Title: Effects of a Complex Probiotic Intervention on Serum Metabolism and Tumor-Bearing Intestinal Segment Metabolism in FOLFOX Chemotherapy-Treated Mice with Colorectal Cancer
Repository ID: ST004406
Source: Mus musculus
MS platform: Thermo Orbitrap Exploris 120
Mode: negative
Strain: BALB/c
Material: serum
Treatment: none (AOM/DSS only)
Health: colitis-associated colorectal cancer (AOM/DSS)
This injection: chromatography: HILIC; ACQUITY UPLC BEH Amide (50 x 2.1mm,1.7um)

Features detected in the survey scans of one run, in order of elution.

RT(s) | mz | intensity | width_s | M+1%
103 | 373.149 | 8.0e5 | 2 | -
103 | 823.522 | 7.5e5 | 4 | -
103 | 822.509 | 6.2e5 | 5 | -
103 | 84.951 | 5.7e5 | 7 | -
103 | 129.055 | 5.7e5 | 13 | -
103 | 122.975 | 5.6e5 | 6 | -
103 | 185.021 | 5.4e5 | 15 | -
103 | 793.478 | 5.4e5 | 5 | 33
103 | 283.067 | 4.5e5 | 4 | -
103 | 838.482 | 4.5e5 | 6 | -
103 | 283.986 | 3.7e5 | 3 | -
103 | 226.056 | 3.4e5 | 3 | -
103 | 279.134 | 3.4e5 | 3 | -
103 | 183.102 | 3.3e5 | 2 | -
103 | 329.151 | 3.0e5 | 15 | -
103 | 82.172 | 3.0e5 | 5 | -
103 | 165.019 | 2.9e5 | 5 | -
103 | 815.626 | 2.9e5 | 3 | -
103 | 85.029 | 2.7e5 | 12 | -
103 | 251.095 | 2.5e5 | 13 | -
103 | 229.040 | 2.4e5 | 12 | -
103 | 325.183 | 2.3e5 | 12 | -
103 | 121.944 | 2.1e5 | 3 | -
103 | 215.020 | 2.1e5 | 8 | -
103 | 488.090 | 2.0e5 | 3 | -
103 | 822.561 | 1.9e5 | 5 | -
103 | 279.038 | 1.8e5 | 4 | -
103 | 783.476 | 1.7e5 | 6 | -
103 | 147.029 | 1.5e5 | 5 | -
103 | 787.594 | 1.7e6 | 5 | 51
103 | 87.008 | 1.7e6 | 16 | -
103 | 871.687 | 1.4e6 | 9 | -
103 | 116.928 | 1.0e6 | 13 | -
103 | 75.008 | 4.5e5 | 16 | -
103 | 275.103 | 4.3e5 | 3 | -
103 | 116.972 | 3.7e5 | 11 | -
103 | 115.003 | 3.1e5 | 7 | -
103 | 873.699 | 2.8e5 | 3 | -
103 | 192.958 | 2.7e5 | 11 | -
103 | 727.522 | 2.4e5 | 6 | -
103 | 211.001 | 2.3e5 | 9 | -
103 | 820.495 | 2.3e5 | 5 | -
103 | 855.500 | 2.3e5 | 4 | -
103 | 781.479 | 2.0e5 | 5 | -
103 | 595.383 | 1.4e5 | 7 | -
104 | 605.298 | 8.9e5 | 3 | -
104 | 737.604 | 7.8e5 | 5 | -
104 | 673.528 | 3.4e5 | 5 | 56
104 | 335.100 | 2.7e5 | 3 | -
104 | 187.018 | 2.0e5 | 16 | -
104 | 336.176 | 1.8e5 | 3 | -
104 | 261.087 | 1.8e5 | 3 | -
104 | 581.870 | 1.8e5 | 4 | -
104 | 566.380 | 1.5e5 | 3 | -
104 | 588.359 | 1.5e5 | 4 | -
104 | 80.503 | 1.4e5 | 3 | -
105 | 762.540 | 1.8e6 | 7 | -
105 | 180.033 | 1.7e6 | 3 | -
105 | 775.593 | 1.1e6 | 5 | 54
105 | 577.299 | 8.4e5 | 3 | -
105 | 819.539 | 7.8e5 | 6 | -
105 | 134.061 | 6.6e5 | 3 | -
105 | 214.027 | 6.2e5 | 3 | -
105 | 869.670 | 6.1e5 | 7 | 60
105 | 685.526 | 6.0e5 | 7 | 49
105 | 415.159 | 5.7e5 | 3 | -
105 | 835.511 | 5.6e5 | 5 | 42
105 | 744.562 | 5.5e5 | 5 | -
105 | 325.128 | 4.4e5 | 2 | -
105 | 821.537 | 4.0e5 | 3 | -
105 | 660.258 | 2.9e5 | 7 | -
105 | 923.594 | 2.8e5 | 5 | -
105 | 773.577 | 2.3e5 | 3 | -
105 | 369.227 | 2.2e5 | 5 | -
105 | 819.492 | 2.2e5 | 5 | -
105 | 662.255 | 2.0e5 | 5 | -
105 | 845.671 | 1.8e5 | 3 | -
105 | 859.602 | 1.5e5 | 3 | -
105 | 182.075 | 1.8e6 | 3 | -
105 | 84.732 | 1.6e6 | 5 | -
105 | 843.580 | 1.1e6 | 5 | 41
105 | 750.538 | 1.0e6 | 7 | -
105 | 219.058 | 9.6e5 | 3 | -
105 | 872.691 | 6.8e5 | 10 | -
105 | 726.411 | 6.8e5 | 3 | -
105 | 816.573 | 6.5e5 | 9 | -
105 | 721.381 | 5.1e5 | 3 | -
105 | 689.547 | 5.0e5 | 6 | -
105 | 139.092 | 4.6e5 | 3 | -
105 | 859.556 | 4.3e5 | 5 | 60
105 | 84.396 | 4.1e5 | 5 | -
105 | 221.055 | 3.6e5 | 3 | -
105 | 84.843 | 3.5e5 | 5 | -
105 | 80.391 | 2.9e5 | 7 | -
105 | 117.928 | 1.6e5 | 7 | -
106 | 176.038 | 1.6e6 | 3 | -
106 | 726.520 | 1.1e6 | 7 | -
106 | 189.058 | 8.3e5 | 3 | -
106 | 181.086 | 7.9e5 | 3 | -
106 | 188.092 | 7.5e5 | 3 | -
106 | 572.347 | 7.4e5 | 6 | 28
106 | 87.045 | 5.3e5 | 12 | -
106 | 552.307 | 4.9e5 | 6 | 37
106 | 83.063 | 3.1e5 | 5 | -
106 | 660.304 | 3.1e5 | 5 | -
106 | 133.050 | 2.2e5 | 8 | -
106 | 116.071 | 2.1e5 | 11 | -
106 | 630.373 | 2.0e5 | 3 | -
106 | 84.508 | 2.0e5 | 3 | -
106 | 257.238 | 1.8e5 | 3 | -
106 | 162.982 | 1.7e5 | 13 | -
107 | 629.319 | 1.8e6 | 6 | 32
107 | 265.118 | 1.3e6 | 3 | -
107 | 131.034 | 5.1e5 | 13 | -
107 | 193.061 | 4.2e5 | 3 | -
107 | 669.445 | 2.9e5 | 5 | -
107 | 1145.628 | 2.9e5 | 3 | 78
107 | 237.061 | 2.8e5 | 11 | -
107 | 708.347 | 2.2e5 | 5 | -
107 | 334.160 | 2.2e5 | 3 | -
107 | 111.019 | 2.0e5 | 7 | -
107 | 678.229 | 1.7e5 | 5 | -
107 | 676.234 | 1.6e5 | 5 | -
107 | 528.307 | 1.1e6 | 5 | -
107 | 177.040 | 7.3e5 | 14 | -
107 | 628.322 | 5.8e5 | 4 | -
107 | 1121.627 | 5.6e5 | 4 | 67
107 | 1125.652 | 4.9e5 | 4 | 74
107 | 652.232 | 4.6e5 | 4 | -
107 | 187.097 | 3.7e5 | 3 | -
107 | 803.587 | 3.2e5 | 9 | -
107 | 700.320 | 2.9e5 | 4 | -
107 | 614.453 | 2.9e5 | 3 | -
107 | 130.087 | 2.6e5 | 11 | -
107 | 817.576 | 2.6e5 | 6 | -
107 | 393.263 | 2.3e5 | 4 | -
107 | 298.183 | 2.2e5 | 3 | -
107 | 143.034 | 2.0e5 | 4 | -
107 | 865.646 | 1.8e5 | 10 | -
107 | 684.305 | 1.8e5 | 3 | -
107 | 837.512 | 1.8e5 | 4 | -
107 | 356.097 | 1.5e5 | 3 | -
108 | 115.040 | 1.2e6 | 8 | -
108 | 435.250 | 1.2e6 | 3 | 33
108 | 642.425 | 1.1e6 | 6 | 40
108 | 492.344 | 1.0e6 | 5 | 27
108 | 457.234 | 9.6e5 | 4 | 28
108 | 1102.658 | 8.0e5 | 4 | 101
108 | 606.373 | 7.9e5 | 5 | 42
108 | 1099.637 | 7.4e5 | 7 | -
108 | 616.291 | 7.4e5 | 5 | -
108 | 193.050 | 7.0e5 | 4 | -
108 | 542.323 | 6.4e5 | 3 | -
108 | 636.259 | 6.3e5 | 5 | 45
108 | 632.263 | 4.7e5 | 4 | 34
108 | 119.016 | 4.0e5 | 5 | -
108 | 614.275 | 3.7e5 | 3 | -
108 | 481.234 | 3.3e5 | 3 | -
108 | 796.368 | 3.0e5 | 3 | -
108 | 139.037 | 2.8e5 | 3 | -
108 | 654.226 | 2.8e5 | 3 | -
108 | 121.029 | 2.8e5 | 13 | -
108 | 76.970 | 2.7e5 | 4 | -
108 | 145.014 | 2.5e5 | 12 | -
108 | 211.108 | 2.3e5 | 13 | -
108 | 86.024 | 2.1e5 | 12 | -
108 | 463.281 | 2.0e5 | 3 | -
109 | 508.339 | 1.7e6 | 5 | 31
109 | 1081.687 | 1.4e6 | 4 | 51
109 | 146.965 | 1.0e6 | 7 | -
109 | 607.335 | 6.9e5 | 6 | 24
109 | 618.289 | 6.3e5 | 3 | 32
109 | 514.305 | 6.2e5 | 4 | -
109 | 684.347 | 5.4e5 | 6 | 33
109 | 1125.709 | 5.0e5 | 3 | 57
109 | 652.454 | 4.9e5 | 5 | -
109 | 640.335 | 4.3e5 | 5 | 40
109 | 640.410 | 4.1e5 | 5 | -
109 | 259.012 | 3.9e5 | 4 | -
109 | 1128.670 | 3.3e5 | 3 | -
109 | 459.250 | 3.1e5 | 5 | -
109 | 641.414 | 2.7e5 | 5 | -
109 | 576.284 | 2.5e5 | 5 | -
109 | 624.386 | 2.3e5 | 3 | -
109 | 656.308 | 2.1e5 | 3 | -
109 | 844.603 | 2.1e5 | 5 | -
109 | 659.281 | 2.0e5 | 3 | -
109 | 254.062 | 1.6e5 | 7 | -
109 | 719.532 | 1.2e5 | 3 | -
109 | 1079.667 | 1.8e6 | 4 | 50
109 | 433.235 | 1.4e6 | 4 | 23
109 | 506.324 | 1.2e6 | 5 | 29
109 | 280.235 | 1.0e6 | 40 | -
109 | 664.378 | 7.9e5 | 5 | -
109 | 132.867 | 3.8e5 | 48 | -
109 | 99.008 | 3.2e5 | 13 | -
109 | 131.071 | 2.9e5 | 4 | -
109 | 1105.679 | 2.4e5 | 7 | -
109 | 740.362 | 2.3e5 | 5 | -
109 | 221.154 | 2.2e5 | 11 | -
109 | 1108.711 | 1.9e5 | 3 | -
109 | 863.636 | 1.8e5 | 3 | -
109 | 565.360 | 1.7e5 | 3 | -
109 | 490.292 | 1.7e5 | 3 | -
109 | 305.248 | 1.6e5 | 3 | -
110 | 1073.626 | 1.6e6 | 3 | 48
110 | 1101.712 | 1.3e6 | 3 | -
110 | 544.316 | 1.2e6 | 5 | 35
110 | 538.350 | 1.1e6 | 5 | 33
110 | 612.259 | 9.2e5 | 4 | 29
110 | 614.394 | 7.1e5 | 5 | 35
110 | 1103.727 | 6.8e5 | 3 | -
110 | 662.361 | 5.7e5 | 5 | 33
110 | 664.452 | 5.3e5 | 5 | 38
110 | 182.012 | 4.1e5 | 3 | -
110 | 571.334 | 2.8e5 | 5 | -
110 | 889.697 | 2.3e5 | 4 | -
110 | 325.079 | 2.1e5 | 3 | -
110 | 517.254 | 1.9e5 | 12 | -
110 | 541.326 | 1.6e5 | 3 | -
111 | 660.347 | 1.6e6 | 4 | 35
111 | 1053.657 | 1.6e6 | 5 | 43
111 | 638.438 | 1.4e6 | 5 | 46
111 | 1099.692 | 1.3e6 | 3 | -
111 | 273.170 | 9.7e5 | 3 | -
111 | 636.303 | 7.8e5 | 4 | 35
111 | 156.990 | 7.0e5 | 10 | -
111 | 676.321 | 6.6e5 | 5 | 35
111 | 253.216 | 5.5e5 | 41 | -
111 | 628.232 | 5.3e5 | 3 | 34
111 | 113.024 | 5.0e5 | 13 | -
111 | 652.279 | 4.6e5 | 4 | -
111 | 608.355 | 4.0e5 | 5 | -
111 | 606.231 | 3.6e5 | 3 | -
111 | 736.333 | 2.8e5 | 4 | -
111 | 219.174 | 2.6e5 | 11 | -
111 | 615.278 | 2.5e5 | 6 | -
111 | 655.251 | 2.3e5 | 3 | -
111 | 638.319 | 2.2e5 | 5 | -
111 | 622.370 | 2.2e5 | 5 | -
111 | 678.335 | 2.0e5 | 3 | -
111 | 570.366 | 1.7e5 | 3 | -
111 | 114.056 | 1.5e5 | 9 | -
111 | 636.347 | 1.8e6 | 4 | 30
111 | 151.006 | 1.1e6 | 3 | -
111 | 226.082 | 9.1e5 | 4 | -
111 | 612.302 | 8.5e5 | 3 | 35
111 | 409.234 | 7.8e5 | 5 | 25
111 | 201.025 | 6.8e5 | 11 | -
111 | 588.258 | 6.6e5 | 3 | -
111 | 576.329 | 5.8e5 | 5 | -
111 | 123.902 | 5.5e5 | 14 | -
111 | 262.059 | 5.3e5 | 3 | -
111 | 604.233 | 5.1e5 | 4 | -
111 | 636.420 | 4.3e5 | 5 | -
111 | 590.254 | 4.3e5 | 3 | -
111 | 217.061 | 4.2e5 | 7 | -
111 | 566.345 | 4.1e5 | 3 | -
111 | 240.035 | 3.9e5 | 12 | -
111 | 983.643 | 3.9e5 | 3 | -
111 | 537.329 | 3.8e5 | 3 | -
111 | 659.511 | 3.3e5 | 7 | -
111 | 286.103 | 3.3e5 | 3 | -
111 | 494.323 | 3.2e5 | 5 | -
111 | 564.329 | 2.9e5 | 5 | -
111 | 552.283 | 2.5e5 | 3 | -
111 | 712.332 | 2.5e5 | 3 | -
111 | 959.642 | 2.2e5 | 4 | -
111 | 244.082 | 2.0e5 | 11 | -
111 | 488.089 | 1.8e5 | 7 | -
111 | 683.098 | 1.4e5 | 5 | -
112 | 1049.680 | 1.7e6 | 3 | 60
112 | 256.235 | 1.3e6 | 85 | -
112 | 1019.606 | 1.2e6 | 3 | 46
112 | 652.320 | 7.3e5 | 3 | 34
112 | 995.606 | 6.9e5 | 3 | 50
112 | 231.077 | 5.7e5 | 3 | -
112 | 1043.605 | 4.7e5 | 5 | 77
112 | 588.360 | 4.1e5 | 4 | -
112 | 628.278 | 3.6e5 | 3 | -
112 | 613.383 | 3.5e5 | 6 | -
112 | 325.088 | 3.0e5 | 6 | -
112 | 624.423 | 2.3e5 | 4 | -
112 | 154.036 | 1.5e5 | 12 | -
112 | 233.154 | 1.3e5 | 7 | -
113 | 552.329 | 1.1e6 | 4 | 30
113 | 1100.640 | 8.5e5 | 6 | -
113 | 277.082 | 8.4e5 | 3 | -
113 | 155.001 | 7.0e5 | 10 | -
113 | 1124.636 | 6.5e5 | 4 | -
113 | 156.066 | 4.3e5 | 3 | -
113 | 482.313 | 3.8e5 | 3 | -
113 | 528.284 | 3.7e5 | 3 | -
113 | 235.973 | 3.1e5 | 9 | -
113 | 88.004 | 2.3e5 | 12 | -
113 | 297.206 | 2.1e5 | 14 | -
113 | 975.639 | 1.9e5 | 3 | -
113 | 641.088 | 1.9e5 | 9 | -
113 | 304.235 | 1.8e5 | 11 | -
113 | 572.347 | 1.8e6 | 3 | -
113 | 777.572 | 1.2e6 | 4 | 54
113 | 552.307 | 1.2e6 | 3 | -
113 | 1098.685 | 1.1e6 | 5 | -
113 | 896.570 | 1.0e6 | 3 | -
113 | 684.346 | 9.6e5 | 3 | -
113 | 708.347 | 8.5e5 | 3 | 32
113 | 630.373 | 8.5e5 | 4 | 32
113 | 540.328 | 7.3e5 | 4 | -
113 | 599.367 | 4.7e5 | 3 | -
113 | 1127.659 | 4.2e5 | 3 | -
113 | 598.370 | 4.1e5 | 4 | -
113 | 460.282 | 3.9e5 | 3 | -
113 | 724.321 | 3.7e5 | 3 | -
113 | 248.095 | 3.3e5 | 3 | -
113 | 1024.640 | 3.1e5 | 3 | -
113 | 172.957 | 2.9e5 | 8 | -
113 | 520.245 | 2.0e5 | 12 | -
113 | 106.041 | 1.9e5 | 7 | -
113 | 1047.638 | 1.7e5 | 5 | -
113 | 309.279 | 1.0e5 | 4 | -
114 | 1145.680 | 1.8e6 | 3 | 63
114 | 869.551 | 1.4e6 | 2 | -
114 | 293.175 | 1.2e6 | 22 | -
114 | 680.351 | 6.2e5 | 4 | -
114 | 775.557 | 4.8e5 | 3 | -
114 | 97.040 | 4.4e5 | 17 | -
115 | 176.038 | 1.3e6 | 3 | -
115 | 664.378 | 1.0e6 | 3 | 31
115 | 565.360 | 6.7e5 | 4 | -
115 | 967.549 | 1.5e6 | 3 | 54
115 | 1123.686 | 1.1e6 | 5 | -
116 | 221.640 | 1.8e6 | 3 | -
116 | 895.531 | 1.8e6 | 3 | -
116 | 1079.664 | 7.8e5 | 3 | -
116 | 562.334 | 6.3e5 | 5 | -
116 | 99.008 | 4.2e5 | 9 | -
116 | 327.232 | 4.1e5 | 20 | -
117 | 506.323 | 1.8e6 | 5 | -
117 | 600.327 | 8.1e5 | 5 | -
117 | 855.498 | 1.7e6 | 3 | -
117 | 806.495 | 7.9e5 | 3 | -
118 | 566.346 | 1.3e6 | 3 | -
118 | 782.494 | 1.2e6 | 5 | -
118 | 214.021 | 1.0e6 | 5 | -
118 | 249.087 | 8.8e5 | 3 | -
118 | 646.358 | 8.4e5 | 4 | 52
118 | 660.347 | 6.5e5 | 4 | -
118 | 576.329 | 1.8e6 | 5 | 37
118 | 537.329 | 1.6e6 | 3 | 36
118 | 297.096 | 9.9e5 | 3 | -
118 | 494.322 | 7.5e5 | 4 | -
118 | 564.329 | 6.8e5 | 4 | -
118 | 786.402 | 6.8e5 | 2 | -
118 | 219.175 | 4.0e5 | 26 | -
118 | 129.019 | 3.9e5 | 4 | -
119 | 580.322 | 1.3e6 | 2 | -
119 | 116.631 | 1.3e6 | 3 | -
119 | 409.234 | 9.2e5 | 3 | -
119 | 138.587 | 7.3e5 | 3 | -
119 | 116.742 | 7.2e5 | 3 | -
119 | 73.029 | 6.6e5 | 5 | -
119 | 1071.658 | 6.3e5 | 3 | -
119 | 845.514 | 5.6e5 | 3 | -
119 | 136.891 | 5.3e5 | 6 | -
119 | 133.050 | 3.3e5 | 4 | -
119 | 303.049 | 3.1e5 | 5 | -
120 | 1052.644 | 1.5e6 | 4 | -
120 | 566.381 | 1.5e6 | 3 | -
120 | 1047.658 | 1.4e6 | 3 | 52
120 | 652.320 | 1.3e6 | 3 | -
120 | 119.034 | 1.3e6 | 3 | -
120 | 831.500 | 1.2e6 | 3 | 63
120 | 999.636 | 1.0e6 | 3 | -
120 | 904.564 | 8.9e5 | 3 | -
120 | 568.393 | 8.3e5 | 3 | -
120 | 98.024 | 7.2e5 | 20 | -
120 | 158.060 | 5.1e5 | 19 | -
120 | 1035.659 | 4.2e5 | 3 | -
120 | 712.333 | 4.0e5 | 3 | -
120 | 435.250 | 3.6e5 | 4 | -
120 | 155.001 | 3.2e5 | 4 | -
120 | 121.029 | 2.5e5 | 4 | -
120 | 807.500 | 1.5e6 | 2 | 42
120 | 494.359 | 1.2e6 | 3 | -
120 | 156.990 | 7.7e5 | 4 | -
120 | 528.285 | 7.4e5 | 4 | 44
120 | 498.261 | 7.2e5 | 3 | -
120 | 103.035 | 6.1e5 | 5 | -
120 | 612.302 | 5.5e5 | 4 | -
120 | 87.045 | 4.4e5 | 4 | -
120 | 798.381 | 4.4e5 | 3 | -
120 | 201.025 | 4.3e5 | 6 | -
120 | 543.305 | 4.2e5 | 3 | -
120 | 132.867 | 3.3e5 | 6 | -
120 | 179.988 | 2.5e5 | 7 | -
120 | 106.041 | 2.1e5 | 3 | -
120 | 236.104 | 2.0e5 | 3 | -
120 | 825.399 | 1.9e5 | 3 | -
121 | 810.525 | 8.6e5 | 7 | 49
121 | 809.512 | 6.3e5 | 3 | -
